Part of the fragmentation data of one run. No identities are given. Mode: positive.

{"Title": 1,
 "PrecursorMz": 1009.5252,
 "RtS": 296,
 "x": [344.147, 212.084, 327.115, 345.144, 150.985, 525.165, 129.074, 644.252],
 "RelativeIntensity": [1000, 176, 147, 133, 91, 57, 50, 47]}

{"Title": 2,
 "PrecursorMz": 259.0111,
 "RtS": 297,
 "x": [130.975, 148.988, 167.001, 112.962, 184.966, 98.945, 118.973, 100.960],
 "RelativeIntensity": [1000, 889, 367, 127, 81, 71, 50, 44]}

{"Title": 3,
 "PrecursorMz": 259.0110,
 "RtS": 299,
 "x": [130.976, 148.989, 167.001, 166.955, 131.979, 184.970, 112.963, 257.295, 86.942, 118.975, 100.959, 155.036],
 "RelativeIntensity": [1000, 841, 240, 125, 92, 92, 73, 67, 60, 58, 47, 47]}

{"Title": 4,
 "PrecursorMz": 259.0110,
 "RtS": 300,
 "x": [130.975, 148.988, 167.001, 166.953, 112.963, 211.035, 118.974, 131.981, 184.971, 98.945],
 "RelativeIntensity": [1000, 812, 397, 115, 99, 99, 74, 55, 54, 52]}

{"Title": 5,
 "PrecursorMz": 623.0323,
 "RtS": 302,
 "x": [540.004, 623.032, 477.986, 558.015, 393.963, 475.990, 455.983, 413.970, 415.966, 331.944, 541.006, 351.952, 289.931, 457.978, 290.914, 125.965, 353.946, 291.927, 333.939, 395.960, 287.935],
 "RelativeIntensity": [1000, 842, 406, 323, 253, 233, 207, 162, 160, 133, 87, 87, 71, 71, 52, 46, 46, 44, 43, 42, 42]}

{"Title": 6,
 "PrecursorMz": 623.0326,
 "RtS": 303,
 "x": [540.004, 623.032, 477.985, 558.015, 393.964, 475.991, 455.983, 415.967, 413.972, 331.944, 351.951, 541.007, 289.931, 457.978, 353.947, 269.923, 329.946, 373.956, 291.925, 290.916, 287.936, 311.936],
 "RelativeIntensity": [1000, 980, 427, 347, 264, 235, 217, 151, 149, 135, 112, 102, 88, 71, 55, 55, 49, 48, 45, 43, 42, 41]}

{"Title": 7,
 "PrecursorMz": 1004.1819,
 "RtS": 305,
 "x": [344.147, 327.120, 212.085, 345.150, 509.169, 247.088, 644.263, 362.093, 608.241],
 "RelativeIntensity": [1000, 188, 180, 179, 107, 93, 72, 68, 66]}

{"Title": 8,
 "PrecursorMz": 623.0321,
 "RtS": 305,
 "x": [540.004, 623.032, 477.985, 558.015, 393.964, 475.989, 455.982, 413.970, 331.943, 415.966, 541.006, 289.931, 351.951, 457.981, 353.947, 290.914, 395.958, 373.956],
 "RelativeIntensity": [1000, 951, 361, 338, 208, 194, 183, 147, 138, 131, 94, 81, 80, 60, 55, 44, 44, 43]}

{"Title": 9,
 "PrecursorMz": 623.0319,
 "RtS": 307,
 "x": [540.004, 623.031, 477.985, 558.015, 393.964, 475.989, 455.982, 415.966, 413.970, 331.943, 351.950, 541.007, 457.980, 289.931, 395.960, 353.945, 287.934, 329.947, 333.939, 269.922, 290.915, 125.965],
 "RelativeIntensity": [1000, 846, 371, 339, 226, 225, 185, 147, 145, 113, 95, 90, 83, 78, 55, 53, 48, 48, 45, 44, 43, 43]}

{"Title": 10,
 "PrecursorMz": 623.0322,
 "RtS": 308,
 "x": [540.004, 623.031, 477.984, 558.015, 475.990, 393.964, 455.982, 415.966, 413.971, 331.944, 541.006, 289.930, 351.952, 353.946, 333.939, 457.979, 478.984, 291.926, 125.965, 373.957, 395.960, 269.923],
 "RelativeIntensity": [1000, 904, 391, 338, 265, 257, 223, 162, 161, 148, 101, 87, 82, 68, 54, 53, 52, 52, 47, 46, 44, 43]}

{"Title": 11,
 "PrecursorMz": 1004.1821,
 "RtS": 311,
 "x": [344.146, 327.122, 212.085, 345.150, 644.271, 362.094, 509.164, 247.091, 530.216],
 "RelativeIntensity": [1000, 187, 159, 117, 73, 68, 52, 45, 45]}

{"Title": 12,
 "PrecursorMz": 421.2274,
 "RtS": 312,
 "x": [421.226, 419.176, 321.132, 146.958, 148.988, 130.975, 221.039, 203.024, 322.135, 223.031, 393.959, 168.998, 267.927, 98.948],
 "RelativeIntensity": [1000, 670, 657, 455, 335, 259, 175, 111, 103, 98, 78, 47, 47, 44]}

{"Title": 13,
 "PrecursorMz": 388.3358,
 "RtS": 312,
 "x": [283.251, 132.076, 284.254, 388.333, 114.064, 150.087, 148.988, 130.977, 88.043],
 "RelativeIntensity": [1000, 716, 177, 140, 116, 84, 78, 73, 41]}

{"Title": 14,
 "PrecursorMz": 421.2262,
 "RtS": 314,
 "x": [421.226, 321.135, 130.975, 146.957, 419.175, 148.989, 166.999, 221.037, 203.026, 393.963, 322.137, 112.961],
 "RelativeIntensity": [1000, 773, 672, 480, 438, 413, 266, 196, 152, 125, 117, 95]}

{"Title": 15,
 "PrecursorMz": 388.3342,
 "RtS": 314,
 "x": [283.250, 132.076, 284.254, 388.336, 150.088, 114.063, 148.990, 133.078, 88.044, 130.976],
 "RelativeIntensity": [1000, 777, 186, 107, 83, 77, 74, 64, 59, 53]}

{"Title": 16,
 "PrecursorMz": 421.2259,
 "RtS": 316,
 "x": [130.976, 148.988, 167.000, 187.007, 98.945, 415.967, 146.956, 413.968, 82.947, 206.952],
 "RelativeIntensity": [1000, 547, 402, 185, 175, 175, 125, 123, 110, 108]}

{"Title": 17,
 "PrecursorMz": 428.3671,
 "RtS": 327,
 "x": [309.268, 310.271, 428.367],
 "RelativeIntensity": [1000, 236, 119]}

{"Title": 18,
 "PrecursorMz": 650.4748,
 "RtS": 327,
 "x": [509.453, 510.458, 511.462, 211.191, 268.247, 109.070],
 "RelativeIntensity": [1000, 377, 75, 72, 69, 61]}

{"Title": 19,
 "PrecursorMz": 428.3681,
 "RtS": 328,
 "x": [309.267, 310.272, 428.369],
 "RelativeIntensity": [1000, 210, 100]}

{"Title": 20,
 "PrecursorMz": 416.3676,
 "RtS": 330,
 "x": [297.267, 298.270, 283.250, 416.367],
 "RelativeIntensity": [1000, 221, 201, 71]}

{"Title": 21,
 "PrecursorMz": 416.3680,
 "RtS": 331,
 "x": [297.267, 283.249, 298.271, 284.255, 416.367],
 "RelativeIntensity": [1000, 396, 229, 76, 62]}

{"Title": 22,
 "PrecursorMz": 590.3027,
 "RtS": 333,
 "x": [311.283, 312.286, 313.291, 510.341, 164.106],
 "RelativeIntensity": [1000, 188, 77, 62, 42]}

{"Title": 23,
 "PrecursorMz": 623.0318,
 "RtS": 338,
 "x": [540.004, 623.031, 558.014, 477.986, 393.963, 475.991, 455.983, 413.970, 415.965, 331.944, 541.005, 351.950, 289.930, 457.980, 287.936, 291.927, 395.959, 353.947, 478.981, 333.937],
 "RelativeIntensity": [1000, 854, 351, 348, 253, 224, 206, 152, 145, 119, 91, 78, 70, 66, 55, 53, 47, 43, 42, 42]}

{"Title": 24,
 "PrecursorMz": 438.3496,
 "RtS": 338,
 "x": [438.350, 132.076, 340.315, 229.137],
 "RelativeIntensity": [1000, 649, 43, 38]}

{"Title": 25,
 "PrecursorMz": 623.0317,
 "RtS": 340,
 "x": [623.032, 540.003, 477.986, 558.014, 393.964, 455.982, 475.991, 413.970, 415.966, 331.944, 541.008, 351.951, 457.978, 289.931, 287.934, 291.925, 290.916, 395.959],
 "RelativeIntensity": [1000, 987, 416, 298, 227, 204, 199, 141, 135, 125, 113, 87, 66, 61, 48, 46, 42, 41]}

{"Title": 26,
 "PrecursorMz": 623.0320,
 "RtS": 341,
 "x": [540.004, 623.032, 477.986, 558.015, 393.964, 475.990, 455.983, 415.966, 413.971, 331.944, 351.951, 541.008, 620.445, 289.932, 457.977, 619.438, 287.936, 290.915, 353.949],
 "RelativeIntensity": [1000, 949, 351, 333, 222, 221, 165, 133, 128, 108, 91, 83, 83, 62, 60, 57, 44, 42, 40]}

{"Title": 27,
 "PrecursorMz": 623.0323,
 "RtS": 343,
 "x": [540.004, 623.032, 477.985, 558.016, 393.963, 455.983, 475.989, 413.972, 415.966, 541.007, 331.944, 351.950, 289.932, 353.946, 619.442, 620.441, 291.928, 457.978, 269.923, 478.981, 290.915],
 "RelativeIntensity": [1000, 948, 376, 325, 225, 182, 178, 132, 116, 97, 86, 75, 60, 51, 48, 48, 46, 45, 43, 42, 42]}

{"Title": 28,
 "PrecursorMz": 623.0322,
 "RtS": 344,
 "x": [623.031, 540.003, 558.015, 477.985, 393.963, 475.989, 455.982, 413.972, 415.967, 331.944, 541.009, 351.951, 289.931, 620.442, 457.979, 373.958, 395.961, 619.440, 329.947, 353.945, 269.924],
 "RelativeIntensity": [1000, 951, 311, 301, 221, 201, 170, 133, 132, 103, 84, 72, 68, 56, 56, 49, 47, 46, 42, 41, 40]}

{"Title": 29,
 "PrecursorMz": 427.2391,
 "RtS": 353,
 "x": [311.284, 427.238, 312.286, 167.082],
 "RelativeIntensity": [1000, 130, 122, 41]}

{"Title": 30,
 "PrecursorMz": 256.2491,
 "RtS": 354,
 "x": [256.249, 102.062, 88.045, 130.977, 71.016, 229.045, 238.236, 116.085, 183.034],
 "RelativeIntensity": [1000, 121, 90, 36, 24, 24, 21, 20, 18]}

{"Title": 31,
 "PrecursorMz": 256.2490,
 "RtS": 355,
 "x": [256.249, 102.061, 88.043, 116.080, 130.096, 74.026, 172.146, 71.053, 97.068],
 "RelativeIntensity": [1000, 140, 108, 78, 57, 39, 29, 21, 20]}

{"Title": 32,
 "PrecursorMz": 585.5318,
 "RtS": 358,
 "x": [304.249, 305.252],
 "RelativeIntensity": [1000, 260]}

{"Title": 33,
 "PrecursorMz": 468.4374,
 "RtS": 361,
 "x": [368.342, 311.285, 468.436, 369.349, 312.285, 328.310, 329.314, 102.061],
 "RelativeIntensity": [1000, 612, 551, 282, 206, 169, 75, 66]}

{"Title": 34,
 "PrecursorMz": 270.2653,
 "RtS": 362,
 "x": [270.266, 102.060, 88.045, 121.074],
 "RelativeIntensity": [1000, 114, 70, 43]}

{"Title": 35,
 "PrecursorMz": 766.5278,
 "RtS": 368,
 "x": [523.470, 524.477, 103.008, 525.478, 194.983, 577.524, 593.540, 313.263, 437.190, 763.520, 766.526],
 "RelativeIntensity": [1000, 386, 101, 98, 70, 64, 57, 52, 50, 48, 43]}

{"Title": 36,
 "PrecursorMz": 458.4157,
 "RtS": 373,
 "x": [339.315, 340.317, 458.418],
 "RelativeIntensity": [1000, 221, 109]}

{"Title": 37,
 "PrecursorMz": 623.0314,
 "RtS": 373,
 "x": [540.004, 623.032, 477.985, 558.015, 393.965, 475.989, 455.982, 413.970, 415.966, 331.944, 541.006, 289.930, 351.951, 457.978, 353.947, 269.921, 373.958, 395.960],
 "RelativeIntensity": [1000, 903, 376, 330, 221, 213, 185, 152, 139, 104, 101, 89, 82, 63, 54, 45, 42, 41]}

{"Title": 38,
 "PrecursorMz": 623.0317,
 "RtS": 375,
 "x": [540.003, 623.031, 477.986, 558.016, 393.963, 475.990, 455.983, 415.965, 413.970, 331.944, 541.006, 351.951, 289.930, 457.979, 353.947, 478.985, 125.965, 373.955, 290.914, 269.923, 329.949, 395.960],
 "RelativeIntensity": [1000, 885, 428, 346, 249, 238, 222, 151, 125, 124, 101, 100, 91, 68, 52, 50, 49, 44, 44, 43, 41, 41]}

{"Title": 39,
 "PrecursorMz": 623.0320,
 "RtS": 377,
 "x": [540.004, 623.031, 477.985, 558.014, 393.963, 475.990, 455.983, 413.971, 415.966, 331.943, 541.006, 351.950, 289.931, 353.948, 457.979, 478.982, 373.956, 333.939, 290.915, 269.924, 125.964],
 "RelativeIntensity": [1000, 962, 399, 343, 257, 212, 208, 172, 146, 120, 96, 83, 67, 57, 57, 55, 50, 48, 46, 46, 44]}

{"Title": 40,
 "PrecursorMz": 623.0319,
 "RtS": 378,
 "x": [540.004, 623.032, 477.985, 558.016, 475.990, 393.964, 455.982, 413.970, 415.967, 331.944, 541.007, 351.951, 289.930, 457.978, 353.945, 373.957, 478.984, 287.935],
 "RelativeIntensity": [1000, 907, 374, 358, 240, 240, 196, 171, 140, 116, 109, 85, 74, 63, 59, 54, 47, 47]}

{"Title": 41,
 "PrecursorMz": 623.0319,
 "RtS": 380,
 "x": [540.003, 623.032, 477.986, 558.014, 393.963, 475.989, 455.982, 415.964, 541.008, 331.943, 413.971, 351.952, 289.931, 457.979, 291.926, 353.945, 329.946, 333.937, 269.923, 395.957, 352.935, 125.964],
 "RelativeIntensity": [1000, 895, 379, 342, 258, 216, 183, 151, 121, 120, 119, 86, 78, 66, 57, 54, 50, 49, 49, 46, 45, 45]}

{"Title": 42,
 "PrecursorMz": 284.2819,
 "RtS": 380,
 "x": [284.282, 102.061, 88.044, 111.050, 116.078, 74.025, 144.115, 83.054, 97.072, 282.210, 172.145, 214.198, 158.134],
 "RelativeIntensity": [1000, 121, 68, 40, 39, 27, 21, 21, 20, 19, 19, 18, 18]}

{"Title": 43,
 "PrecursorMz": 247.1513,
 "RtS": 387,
 "x": [124.060, 148.063, 125.063, 120.053, 107.031, 165.092, 98.029],
 "RelativeIntensity": [1000, 297, 113, 111, 96, 78, 72]}

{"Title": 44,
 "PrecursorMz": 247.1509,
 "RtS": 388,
 "x": [124.060, 148.063, 154.052, 107.032, 120.054, 165.090],
 "RelativeIntensity": [1000, 225, 168, 101, 75, 65]}

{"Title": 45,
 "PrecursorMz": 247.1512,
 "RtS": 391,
 "x": [124.060, 148.063, 154.049, 120.053, 125.061, 107.031, 165.091],
 "RelativeIntensity": [1000, 291, 163, 104, 76, 73, 65]}

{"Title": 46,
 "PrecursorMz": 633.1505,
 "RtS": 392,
 "x": [633.149, 357.056, 299.054, 360.017, 225.046, 300.048, 495.428, 301.047, 355.069, 356.065, 358.058, 131.007, 285.996],
 "RelativeIntensity": [1000, 43, 24, 24, 22, 20, 20, 18, 17, 16, 16, 13, 13]}

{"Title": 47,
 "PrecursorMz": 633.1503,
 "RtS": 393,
 "x": [633.150, 357.061, 286.993, 301.049, 223.046, 284.996, 361.015, 355.061, 299.048, 495.433, 287.994, 300.047, 225.041, 631.440, 359.015, 356.062, 149.024, 358.068],
 "RelativeIntensity": [1000, 49, 42, 25, 24, 22, 22, 18, 16, 16, 14, 14, 11, 11, 11, 11, 11, 10]}

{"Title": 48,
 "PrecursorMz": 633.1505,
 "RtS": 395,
 "x": [633.151, 357.057, 355.064, 356.060, 361.015, 301.048, 284.998, 223.048, 286.001, 224.045, 299.059, 300.054, 225.028, 227.021, 371.093, 495.437, 216.904, 266.984, 286.993, 431.085, 359.017],
 "RelativeIntensity": [1000, 40, 32, 26, 23, 23, 20, 19, 19, 14, 14, 13, 11, 11, 10, 9, 8, 8, 7, 7, 7]}

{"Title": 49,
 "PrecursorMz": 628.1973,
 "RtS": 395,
 "x": [355.062, 284.997, 223.048, 299.051, 225.027, 356.063, 359.019, 371.095, 357.059, 285.998, 625.036, 224.048, 341.004, 300.050, 167.033, 373.082, 149.020, 372.096, 360.017, 281.033, 361.015, 267.984],
 "RelativeIntensity": [1000, 763, 732, 559, 527, 522, 368, 328, 275, 175, 159, 155, 149, 143, 122, 119, 98, 96, 94, 93, 88, 79]}

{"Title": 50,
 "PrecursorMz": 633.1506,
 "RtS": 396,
 "x": [633.150, 357.058, 299.053, 285.996, 355.061, 356.063, 285.000, 301.050, 358.055, 361.019, 223.047, 149.021, 360.016, 224.044, 286.995, 359.054, 236.112, 359.012, 372.104, 495.440, 225.028, 283.036],
 "RelativeIntensity": [1000, 52, 34, 33, 32, 26, 23, 23, 22, 21, 20, 19, 16, 15, 12, 11, 11, 11, 10, 10, 10, 9]}

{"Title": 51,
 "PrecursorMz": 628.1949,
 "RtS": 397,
 "x": [355.062, 223.046, 299.050, 284.997, 225.026, 356.059, 359.020, 625.038, 357.062, 281.038, 625.287, 300.051, 303.008, 285.997, 371.092, 341.009, 360.020, 167.034, 224.046, 286.995, 626.293, 226.027],
 "RelativeIntensity": [1000, 657, 574, 518, 499, 477, 460, 443, 305, 241, 217, 209, 189, 187, 186, 185, 151, 147, 141, 141, 141, 138]}

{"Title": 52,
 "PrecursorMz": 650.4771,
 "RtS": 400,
 "x": [509.451, 510.456, 283.252, 648.738, 285.230, 647.416, 95.053, 511.457, 647.464, 137.108],
 "RelativeIntensity": [1000, 542, 105, 98, 63, 63, 62, 59, 56, 53]}

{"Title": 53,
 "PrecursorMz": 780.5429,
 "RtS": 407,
 "x": [537.486, 538.487, 184.052, 539.493, 313.262, 777.578, 299.247],
 "RelativeIntensity": [1000, 434, 113, 79, 53, 53, 44]}

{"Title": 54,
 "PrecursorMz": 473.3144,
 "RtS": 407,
 "x": [361.183, 305.119, 362.186, 249.052, 306.123, 417.246, 363.187, 418.258, 471.327, 250.058],
 "RelativeIntensity": [1000, 547, 339, 193, 161, 118, 53, 49, 43, 41]}

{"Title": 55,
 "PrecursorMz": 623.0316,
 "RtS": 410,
 "x": [623.031, 540.004, 477.986, 558.015, 475.989, 455.984, 393.964, 415.967, 413.970, 541.006, 331.943, 351.951, 289.930, 457.979, 287.935, 333.939],
 "RelativeIntensity": [1000, 973, 375, 305, 213, 208, 205, 134, 133, 111, 111, 76, 64, 54, 41, 39]}

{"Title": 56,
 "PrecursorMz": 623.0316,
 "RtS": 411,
 "x": [540.004, 623.032, 477.986, 558.015, 393.964, 475.990, 455.983, 413.971, 415.966, 331.943, 541.007, 351.950, 289.931, 457.979, 125.965, 353.946, 373.957, 287.936, 291.927, 478.982],
 "RelativeIntensity": [1000, 945, 373, 335, 217, 217, 183, 146, 136, 122, 89, 83, 70, 65, 53, 51, 46, 45, 43, 41]}

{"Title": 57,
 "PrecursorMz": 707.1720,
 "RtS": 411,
 "x": [707.171, 194.982, 355.062, 357.057, 356.059, 299.050, 373.094, 361.032, 358.054, 703.463, 375.079, 538.487, 225.025, 162.053, 198.955, 124.908, 149.023],
 "RelativeIntensity": [1000, 57, 47, 45, 37, 29, 23, 23, 21, 17, 16, 16, 15, 15, 14, 14, 14]}

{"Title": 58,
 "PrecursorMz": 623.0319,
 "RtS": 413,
 "x": [540.004, 623.031, 477.986, 558.015, 475.990, 393.963, 455.983, 413.970, 415.966, 331.945, 351.951, 541.007, 289.931, 457.978, 269.924, 353.949, 373.956, 329.947, 290.915, 333.943, 291.927, 245.921],
 "RelativeIntensity": [1000, 992, 407, 319, 256, 240, 239, 152, 145, 128, 110, 91, 75, 74, 58, 57, 53, 50, 43, 42, 42, 40]}

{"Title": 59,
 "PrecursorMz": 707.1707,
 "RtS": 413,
 "x": [707.171, 357.060, 194.984, 355.060, 356.062, 299.048, 301.051, 223.047, 359.021, 300.055, 358.058, 286.993, 198.957, 284.996, 283.032, 224.048, 372.088, 281.041, 226.028, 225.025, 162.052, 373.095],
 "RelativeIntensity": [1000, 37, 36, 31, 22, 21, 19, 19, 18, 15, 14, 13, 13, 12, 12, 12, 10, 10, 9, 9, 9, 8]}

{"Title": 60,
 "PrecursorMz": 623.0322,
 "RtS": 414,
 "x": [540.004, 623.032, 477.986, 558.015, 475.991, 393.964, 455.983, 413.970, 415.966, 331.944, 541.007, 351.950, 289.931, 457.979, 269.924, 353.946, 291.926, 125.965, 395.963, 373.958],
 "RelativeIntensity": [1000, 931, 380, 341, 240, 233, 227, 156, 147, 141, 116, 102, 64, 64, 59, 58, 50, 50, 41, 40]}

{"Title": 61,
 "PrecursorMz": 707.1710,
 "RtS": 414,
 "x": [707.171, 357.060, 355.065, 194.984, 356.062, 301.044, 300.052, 299.051, 358.062, 372.089, 360.014, 223.047, 607.391, 361.019, 286.994, 373.086, 359.020, 225.038, 167.033, 285.000, 285.998, 431.076],
 "RelativeIntensity": [1000, 42, 40, 33, 21, 19, 18, 18, 17, 16, 15, 15, 14, 13, 13, 13, 11, 11, 11, 11, 10, 9]}

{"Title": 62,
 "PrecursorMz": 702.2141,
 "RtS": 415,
 "x": [355.062, 194.984, 299.049, 223.047, 359.019, 356.060, 371.089, 284.997, 225.027, 357.059, 360.018, 429.082, 300.053, 281.036, 301.049, 341.005, 167.035, 430.084, 431.083, 73.012, 149.020, 162.052],
 "RelativeIntensity": [1000, 522, 482, 422, 375, 363, 283, 269, 258, 211, 202, 188, 137, 126, 107, 100, 93, 92, 90, 87, 84, 81]}

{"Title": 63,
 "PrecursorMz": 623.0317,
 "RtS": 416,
 "x": [540.004, 623.032, 477.986, 558.015, 393.964, 475.989, 455.983, 413.971, 415.967, 331.943, 351.951, 541.006, 457.980, 289.931, 353.948, 395.960, 333.937, 352.937, 373.952, 287.936, 269.924],
 "RelativeIntensity": [1000, 881, 401, 346, 249, 215, 202, 168, 157, 110, 109, 90, 69, 69, 53, 44, 44, 43, 42, 41, 40]}

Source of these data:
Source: Staphylococcus sp.
Instrument: impact HD
Setting: human skin isolate
Material: culture extract of skin isolate
Medium: TSB
Extract: SPE HLB, 100% MeOH elution
Dataset: Human Skin Microbiome Isolates
Tags: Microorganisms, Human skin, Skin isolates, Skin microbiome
